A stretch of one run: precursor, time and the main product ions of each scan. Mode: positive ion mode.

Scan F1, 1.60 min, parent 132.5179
below 10%: 65.037; 69.070; 81.068; 84.081; 84.959; 90.976; 91.054; 96.921; 102.091; 105.068; 107.049; 120.881; 123.115. 10-50%: 64.927; 67.053; 77.038; 79.054. above 50% of base peak: 62.929.

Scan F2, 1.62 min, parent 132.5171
below 10%: 65.038; 72.935; 96.921; 105.070; 123.079. 10-50%: 64.927; 67.054; 77.038; 79.053; 81.069; 84.080; 90.975; 91.053; 102.090. above 50% of base peak: 62.929.

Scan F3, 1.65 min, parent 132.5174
below 10%: 67.935; 71.047; 71.929; 72.936; 80.049; 84.080; 84.959; 89.058; 91.053; 95.084; 102.091; 107.049. 10-50%: 64.926; 65.038; 67.054; 77.038; 79.053; 81.069; 90.976. above 50% of base peak: 62.929.

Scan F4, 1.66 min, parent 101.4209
below 10%: 65.038; 71.049; 72.937; 73.028; 80.051; 80.947; 81.069; 84.081; 84.958; 91.053. 10-50%: 64.927; 67.053; 77.038; 79.053; 90.977. above 50% of base peak: 62.929.

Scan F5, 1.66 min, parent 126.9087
below 10%: 69.027; 71.922; 72.930; 81.062; 84.951; 87.035; 89.050; 93.061; 95.075; 102.082; 123.068; 123.105. 10-50%: 64.921; 65.032; 67.048; 77.031; 79.046; 84.073; 90.968; 91.045. above 50% of base peak: 62.923.

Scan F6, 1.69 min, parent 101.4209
below 10%: 65.039; 67.935; 70.065; 71.050; 80.049; 81.069; 84.080; 89.059; 93.067. 10-50%: 64.927; 67.054; 72.936; 77.038; 79.053; 90.976; 91.053. above 50% of base peak: 62.929.

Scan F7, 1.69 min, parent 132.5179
below 10%: 65.038; 67.935; 70.065; 72.936; 81.070; 84.080; 84.958; 93.067; 95.085; 105.069; 123.114. 10-50%: 64.927; 67.054; 77.038; 79.053; 90.976; 91.054. above 50% of base peak: 62.928.

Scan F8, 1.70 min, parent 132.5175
below 10%: 67.934; 72.936; 73.028; 79.053; 81.069; 84.079; 89.058; 93.070; 94.064; 97.065; 102.091; 105.070; 107.049; 123.116; 130.065. 10-50%: 65.039; 67.054; 77.038; 90.976; 91.054. above 50% of base peak: 62.929; 64.927.

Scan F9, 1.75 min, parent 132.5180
below 10%: 67.054; 67.935; 69.070; 71.928; 72.936; 73.028; 81.070; 84.081; 91.054; 93.069; 94.064; 102.091; 112.897. 10-50%: 64.927; 65.038; 77.038; 79.053; 80.948; 90.976. above 50% of base peak: 62.929.

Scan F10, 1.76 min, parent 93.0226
below 10%: 65.038; 67.934; 69.068; 72.937; 80.049; 80.948; 81.069; 84.959; 90.977. 10-50%: 64.927; 67.053; 77.038; 79.053; 84.080; 89.059; 91.054. above 50% of base peak: 62.928.

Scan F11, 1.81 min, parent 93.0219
below 10%: 65.038; 67.934; 69.069; 81.069; 83.049; 84.080; 84.959; 89.059. 10-50%: 64.927; 67.054; 77.038; 79.054; 90.977; 91.053. above 50% of base peak: 62.929.

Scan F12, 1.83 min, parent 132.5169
below 10%: 70.065; 71.049; 80.948; 84.081; 89.058; 95.085; 102.090; 105.068; 122.924; 123.080; 123.118. 10-50%: 64.926; 65.038; 67.054; 77.038; 79.055; 81.068; 90.976; 91.053. above 50% of base peak: 62.928.

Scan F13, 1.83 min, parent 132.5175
below 10%: 71.049; 72.937; 73.028; 80.048; 80.947; 94.064; 95.086; 105.069; 106.951; 119.084; 122.924. 10-50%: 64.926; 65.038; 67.054; 77.038; 79.054; 81.069; 84.080; 90.977; 91.053; 102.090. above 50% of base peak: 62.929.

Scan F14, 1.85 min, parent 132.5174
below 10%: 65.038; 72.936; 80.948; 84.080; 84.958; 87.042; 89.058; 93.069; 102.091; 107.085; 123.115. 10-50%: 64.927; 67.054; 77.039; 79.054; 81.070; 90.976; 91.054. above 50% of base peak: 62.928.

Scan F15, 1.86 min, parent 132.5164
below 10%: 65.038; 67.052; 67.933; 71.928; 72.935; 80.050; 82.064; 83.048; 84.080; 87.043; 89.059; 95.084; 102.092; 115.055; 123.117. 10-50%: 64.926; 77.038; 79.053; 81.069; 90.975; 91.054. above 50% of base peak: 62.928.

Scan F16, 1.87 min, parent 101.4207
below 10%: 65.038; 67.934; 70.064; 72.937; 73.029; 79.054; 80.049; 81.068; 84.959; 89.060; 93.069; 95.082. 10-50%: 64.927; 67.054; 77.038; 84.080; 90.976; 91.053. above 50% of base peak: 62.928.

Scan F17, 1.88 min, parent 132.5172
below 10%: 67.933; 69.069; 72.937; 79.054; 80.050; 89.058; 90.976; 93.069; 96.923; 102.090; 112.893; 123.116. 10-50%: 64.926; 65.039; 67.054; 77.038; 81.069; 84.080; 91.054. above 50% of base peak: 62.928.

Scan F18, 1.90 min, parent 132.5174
below 10%: 65.038; 67.934; 73.028; 89.060; 90.976; 93.069; 94.066; 102.091; 119.084; 121.100; 123.115. 10-50%: 64.927; 67.053; 77.038; 79.053; 81.070; 84.080; 91.053. above 50% of base peak: 62.928.

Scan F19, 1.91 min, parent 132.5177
below 10%: 69.069; 70.064; 71.048; 73.028; 80.055; 81.069; 83.049; 84.080; 89.060; 95.085; 102.090; 105.068; 115.053; 123.115. 10-50%: 64.926; 65.038; 67.053; 77.038; 79.054; 90.975; 91.053. above 50% of base peak: 62.929.

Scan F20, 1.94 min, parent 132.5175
below 10%: 69.069; 70.065; 71.048; 72.936; 73.028; 84.080; 93.056; 93.069; 99.044; 102.089; 107.084; 120.883. 10-50%: 64.927; 65.038; 67.054; 77.038; 79.053; 81.069; 89.059; 90.976; 91.054. above 50% of base peak: 62.929.

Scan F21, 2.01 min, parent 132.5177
below 10%: 65.038; 67.935; 69.069; 70.065; 72.936; 73.028; 89.059; 93.055; 93.068; 102.091; 105.069; 115.053; 119.083; 121.099. 10-50%: 64.927; 67.053; 77.038; 79.054; 81.069; 90.977; 91.054. above 50% of base peak: 62.929.

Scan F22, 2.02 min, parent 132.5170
below 10%: 65.037; 67.055; 69.070; 71.047; 71.929; 72.936; 73.027; 80.049; 87.044; 89.059; 93.069; 109.073; 123.116. 10-50%: 64.927; 77.038; 79.054; 81.070; 84.080; 90.976; 91.054; 102.091. above 50% of base peak: 62.929.

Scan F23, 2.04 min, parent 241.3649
below 10%: 72.937; 73.027; 84.960; 89.058; 93.069; 97.065; 102.089; 107.083; 111.080; 123.115; 190.911; 202.108. 10-50%: 64.927; 65.038; 67.054; 77.038; 79.054; 81.069; 84.080; 90.975; 91.054. above 50% of base peak: 62.928.

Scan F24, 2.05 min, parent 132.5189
below 10%: 65.038; 69.070; 73.027; 83.049; 83.085; 84.080; 87.042; 89.059; 93.070; 99.045; 106.949; 109.062; 123.080. 10-50%: 64.926; 67.054; 77.038; 79.053; 81.069; 90.976; 91.053; 102.090. above 50% of base peak: 62.929.

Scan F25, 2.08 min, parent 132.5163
below 10%: 69.069; 70.064; 71.049; 73.029; 80.049; 83.049; 84.080; 93.068; 102.091; 105.069; 106.065; 123.081. 10-50%: 64.926; 65.038; 67.053; 77.038; 79.053; 81.070; 89.059; 90.976; 91.054. above 50% of base peak: 62.929.

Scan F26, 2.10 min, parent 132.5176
below 10%: 67.934; 69.069; 70.064; 73.027; 80.051; 87.044; 89.058; 105.070; 107.085; 123.080; 123.116. 10-50%: 64.927; 65.038; 67.054; 77.038; 79.054; 81.069; 84.080; 90.976; 91.054; 102.091. above 50% of base peak: 62.928.

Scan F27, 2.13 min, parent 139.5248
below 10%: 69.070; 70.065; 72.936; 84.081; 84.959; 87.043; 95.048; 95.085; 97.064; 102.090; 115.054; 123.079. 10-50%: 64.927; 65.038; 67.053; 77.038; 79.054; 81.069; 90.976; 91.053; 123.117. above 50% of base peak: 62.928.

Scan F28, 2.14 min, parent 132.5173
below 10%: 68.048; 69.070; 73.028; 80.947; 84.080; 87.043; 89.060; 95.084; 99.043; 105.068; 123.079; 123.116. 10-50%: 64.927; 65.038; 67.053; 77.038; 79.054; 81.069; 90.976; 91.054; 102.090. above 50% of base peak: 62.929.

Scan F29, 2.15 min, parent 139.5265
below 10%: 65.038; 70.065; 73.028; 84.959; 87.043; 95.085; 97.064; 105.068; 107.050; 123.079; 123.114. 10-50%: 64.926; 67.053; 77.038; 79.053; 81.068; 84.081; 89.058; 90.976; 91.053; 102.091. above 50% of base peak: 62.929.

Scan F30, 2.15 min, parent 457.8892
below 10%: 67.053; 69.069; 72.937; 84.079; 84.958; 93.069; 95.085; 105.070; 107.047; 112.897; 117.068; 123.115. 10-50%: 64.926; 65.038; 77.038; 79.053; 81.069; 89.059; 90.977; 91.054; 102.091. above 50% of base peak: 62.929.

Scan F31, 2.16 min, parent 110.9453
below 10%: 69.070; 71.048; 72.937; 80.948; 93.070; 95.085; 102.090; 105.069; 106.950; 107.047. 10-50%: 64.927; 65.037; 67.054; 77.038; 79.053; 81.070; 84.080; 89.059; 90.975; 91.055. above 50% of base peak: 62.929.

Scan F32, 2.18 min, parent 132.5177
below 10%: 72.937; 83.085; 87.043; 89.060; 93.069; 95.085; 96.922; 102.090; 105.069; 107.051; 120.882; 123.115. 10-50%: 64.927; 65.038; 67.053; 77.038; 79.054; 81.069; 84.081; 90.976; 91.054. above 50% of base peak: 62.929.

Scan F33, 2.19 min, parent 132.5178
below 10%: 67.054; 67.935; 70.064; 87.043; 89.058; 93.070; 97.064; 105.068; 107.085; 115.053; 123.080. 10-50%: 64.927; 65.038; 77.038; 79.054; 81.069; 84.080; 90.976; 91.053; 102.090; 123.116. above 50% of base peak: 62.928.

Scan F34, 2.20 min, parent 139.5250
below 10%: 65.038; 69.070; 71.929; 72.936; 83.084; 84.080; 87.044; 89.060; 97.064; 105.070; 123.080. 10-50%: 64.927; 67.054; 73.029; 77.038; 79.054; 81.069; 90.976; 91.053; 102.091; 123.117. above 50% of base peak: 62.928.

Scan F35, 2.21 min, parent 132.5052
below 10%: 67.928; 68.043; 71.041; 73.020; 84.072; 87.035; 90.967; 95.044; 97.055; 102.081; 109.056; 123.068; 123.104. 10-50%: 64.920; 65.033; 67.047; 77.031; 79.047; 81.062; 89.049; 91.046. above 50% of base peak: 62.923.

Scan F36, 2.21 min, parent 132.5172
below 10%: 70.064; 93.069; 95.085; 105.068; 115.052; 123.079; 130.063. 10-50%: 64.927; 65.038; 67.054; 69.069; 73.027; 77.039; 79.054; 81.069; 84.081; 89.059; 90.976; 91.054; 102.090; 123.117. above 50% of base peak: 62.929.

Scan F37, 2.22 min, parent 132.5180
below 10%: 69.069; 71.048; 73.028; 80.050; 84.080; 87.045; 93.069; 95.084; 105.068; 123.079; 123.114. 10-50%: 64.927; 65.037; 67.053; 77.038; 79.053; 81.069; 89.060; 90.976; 91.053; 102.091. above 50% of base peak: 62.928.

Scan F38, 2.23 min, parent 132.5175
below 10%: 78.045; 80.052; 84.081; 93.069; 95.085; 97.065; 102.090; 105.069; 115.052; 119.084; 123.116. 10-50%: 64.927; 65.038; 67.053; 73.028; 77.038; 79.054; 81.069; 89.060; 90.976; 91.054. above 50% of base peak: 62.929.

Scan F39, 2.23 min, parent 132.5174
below 10%: 65.039; 67.934; 69.069; 73.028; 74.058; 80.050; 87.043; 95.086; 97.064; 106.064. 10-50%: 64.927; 67.053; 77.038; 79.053; 81.070; 84.080; 89.060; 90.976; 91.054; 102.091; 123.116. above 50% of base peak: 62.928.

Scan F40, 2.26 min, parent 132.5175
below 10%: 65.038; 69.069; 71.049; 73.029; 89.059; 92.055; 97.064; 105.068; 106.949; 109.065; 123.116; 128.061. 10-50%: 64.927; 67.053; 77.038; 79.054; 81.069; 84.080; 90.976; 91.054; 102.090. above 50% of base peak: 62.929.

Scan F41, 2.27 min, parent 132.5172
below 10%: 65.039; 72.080; 72.936; 83.084; 84.080; 87.044; 95.085; 97.064; 102.091; 105.068; 109.069; 112.895. 10-50%: 64.926; 67.053; 77.038; 79.054; 81.069; 89.059; 90.976; 91.053; 123.116. above 50% of base peak: 62.928.

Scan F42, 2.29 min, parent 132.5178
below 10%: 67.934; 70.066; 71.049; 87.043; 89.060; 97.065; 102.090; 105.068; 106.064; 115.052; 119.084; 123.081; 123.115. 10-50%: 64.927; 65.038; 67.053; 77.039; 79.054; 81.069; 84.080; 91.054. above 50% of base peak: 62.929.

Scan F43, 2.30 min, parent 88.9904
below 10%: 65.038; 70.065; 71.048; 72.936; 84.960; 87.044. 10-50%: 64.927; 67.053; 69.069; 77.038; 79.053; 81.069; 84.080. above 50% of base peak: 62.929.

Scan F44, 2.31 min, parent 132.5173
below 10%: 69.069; 71.049; 73.027; 95.083; 102.092; 106.065; 108.079; 115.052; 119.085; 123.080; 123.115. 10-50%: 64.927; 65.037; 67.053; 77.038; 79.053; 81.069; 89.059; 90.977; 91.053; 93.069. above 50% of base peak: 62.928.

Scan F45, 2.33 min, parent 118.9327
below 10%: 71.048; 78.043; 80.050; 87.043; 90.974; 93.065; 95.085; 97.065; 107.048; 115.053. 10-50%: 64.927; 65.038; 67.054; 77.038; 79.053; 81.068; 84.080; 89.060; 91.054; 102.091; 105.068. above 50% of base peak: 62.928.

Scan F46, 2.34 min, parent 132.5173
below 10%: 69.070; 70.064; 71.049; 72.936; 78.044; 93.067; 94.065; 115.052; 123.079. 10-50%: 64.927; 65.038; 67.053; 73.028; 77.038; 79.054; 81.069; 84.081; 87.044; 90.976; 91.052; 102.091. above 50% of base peak: 62.929.

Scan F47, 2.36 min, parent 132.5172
below 10%: 65.039; 69.069; 72.937; 83.048; 84.079; 87.043; 90.975; 102.090; 115.052; 123.081; 123.116. 10-50%: 64.927; 67.053; 73.028; 77.038; 79.054; 81.069; 89.059; 91.054; 95.084; 105.069. above 50% of base peak: 62.929.

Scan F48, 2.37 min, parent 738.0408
below 10%: 71.048; 73.028; 78.042; 84.081; 89.058; 93.057; 93.068; 97.064; 123.080; 190.911. 10-50%: 64.927; 65.039; 67.054; 77.038; 79.054; 81.069; 90.975; 91.054; 95.084; 102.091; 123.115. above 50% of base peak: 62.928.

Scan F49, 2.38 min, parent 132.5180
below 10%: 65.038; 71.048; 80.055; 93.070; 95.085; 101.059; 123.116. 10-50%: 64.927; 67.053; 69.070; 77.038; 79.054; 81.070; 84.080; 89.058; 90.976; 91.053; 102.091; 105.069; 119.085; 123.080. above 50% of base peak: 62.929.

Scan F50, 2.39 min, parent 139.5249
below 10%: 70.065; 83.085; 93.070; 95.085; 105.069; 107.047; 109.065; 115.053; 123.080. 10-50%: 65.039; 67.053; 73.028; 77.038; 79.054; 81.069; 84.080; 89.059; 90.977; 91.054; 102.090. above 50% of base peak: 62.929; 64.927.

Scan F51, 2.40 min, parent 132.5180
below 10%: 69.069; 71.049; 73.028; 80.049; 87.043; 90.975; 95.086; 105.070; 122.922. 10-50%: 64.926; 65.038; 67.054; 70.064; 77.038; 79.054; 81.069; 89.059; 91.053; 93.067; 102.090; 123.115. above 50% of base peak: 62.928.

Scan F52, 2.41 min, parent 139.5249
below 10%: 69.070; 73.029; 80.049; 89.059; 95.086; 107.050; 107.083; 123.079. 10-50%: 64.926; 65.038; 67.054; 71.050; 77.038; 79.054; 81.069; 87.043; 90.975; 91.053; 93.069; 102.092; 105.070. above 50% of base peak: 62.929.

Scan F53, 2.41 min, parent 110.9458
below 10%: 65.038; 67.934; 69.069; 70.065; 71.049; 80.947; 87.043; 94.064; 102.090; 105.068. 10-50%: 64.927; 67.053; 77.038; 79.054; 81.069; 84.080; 89.059; 90.975; 91.053; 93.070; 97.065. above 50% of base peak: 62.928.

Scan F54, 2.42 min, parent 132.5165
below 10%: 71.049; 73.028; 83.047; 97.064; 99.043; 123.080. 10-50%: 64.927; 65.037; 67.053; 69.070; 72.936; 77.038; 79.054; 81.070; 84.080; 89.059; 90.976; 91.053; 93.069; 102.092; 123.115. above 50% of base peak: 62.929.

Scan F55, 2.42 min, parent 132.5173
below 10%: 71.048; 72.935; 84.960; 93.069; 95.048; 123.080. 10-50%: 64.927; 65.038; 67.053; 69.070; 77.038; 79.053; 81.069; 84.081; 89.059; 90.976; 91.053; 95.085; 102.091; 105.069; 123.114. above 50% of base peak: 62.928.

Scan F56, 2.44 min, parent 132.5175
below 10%: 65.038; 69.069; 90.976; 93.069; 95.084; 105.068; 107.048; 115.053; 123.115. 10-50%: 64.927; 67.053; 77.038; 79.053; 81.069; 84.080; 87.043; 89.060; 91.054; 97.065; 102.089; 107.084. above 50% of base peak: 62.928.

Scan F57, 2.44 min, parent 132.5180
below 10%: 72.936; 80.049; 84.080; 93.068; 96.921; 97.065; 102.091; 105.070; 123.116. 10-50%: 64.927; 65.038; 67.054; 73.028; 77.038; 79.054; 81.070; 89.059; 90.976; 91.053; 95.085; 123.080. above 50% of base peak: 62.928.

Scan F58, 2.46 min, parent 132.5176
below 10%: 69.069; 70.065; 84.080; 95.084; 102.091; 107.049. 10-50%: 64.927; 65.038; 67.054; 71.048; 73.029; 77.038; 79.053; 81.069; 89.059; 90.975; 91.053; 93.069; 105.070; 123.080; 123.114. above 50% of base peak: 62.929.

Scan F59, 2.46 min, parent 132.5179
below 10%: 65.038; 69.069; 71.048; 83.086; 84.081; 84.959; 93.069; 95.085; 99.043; 109.064; 123.079; 123.116. 10-50%: 64.927; 67.054; 77.038; 79.053; 81.069; 89.059; 90.975; 91.054; 105.068. above 50% of base peak: 62.929.

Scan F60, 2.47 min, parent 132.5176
below 10%: 69.069; 70.065; 72.936; 73.027; 87.044; 89.060; 93.068; 95.085; 112.895; 123.116. 10-50%: 64.927; 65.038; 67.054; 77.038; 79.054; 81.070; 84.081; 90.976; 91.054; 102.092; 105.069. above 50% of base peak: 62.928.

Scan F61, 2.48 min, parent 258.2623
below 10%: 71.050; 72.936; 73.028; 87.043; 105.068; 123.080; 123.117; 202.108. 10-50%: 64.926; 65.037; 67.053; 69.070; 77.038; 79.054; 81.069; 84.080; 89.060; 90.976; 91.053; 93.069; 102.090. above 50% of base peak: 62.928.

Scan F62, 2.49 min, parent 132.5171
below 10%: 70.064; 73.027; 80.049; 93.070; 95.084; 107.048; 119.084; 123.080; 123.115. 10-50%: 64.927; 65.038; 67.053; 77.038; 79.053; 81.069; 84.080; 89.059; 90.975; 91.053; 97.064; 102.091. above 50% of base peak: 62.928.

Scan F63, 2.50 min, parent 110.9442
below 10%: 68.050; 70.065; 80.049; 87.042; 94.065; 97.065; 105.069; 107.082. 10-50%: 64.926; 65.038; 67.054; 77.038; 79.054; 81.069; 84.080; 89.059; 90.976; 91.054; 93.069; 102.091; 107.049. above 50% of base peak: 62.929.

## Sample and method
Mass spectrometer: 6540 Q-TOF LC/MS
Preparation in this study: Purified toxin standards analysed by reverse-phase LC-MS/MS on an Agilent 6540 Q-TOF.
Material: azaspiracid AZA-8
Run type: standard
Dataset: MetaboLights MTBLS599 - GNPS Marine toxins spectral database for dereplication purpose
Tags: GNPS Metabolomics MetaboLights
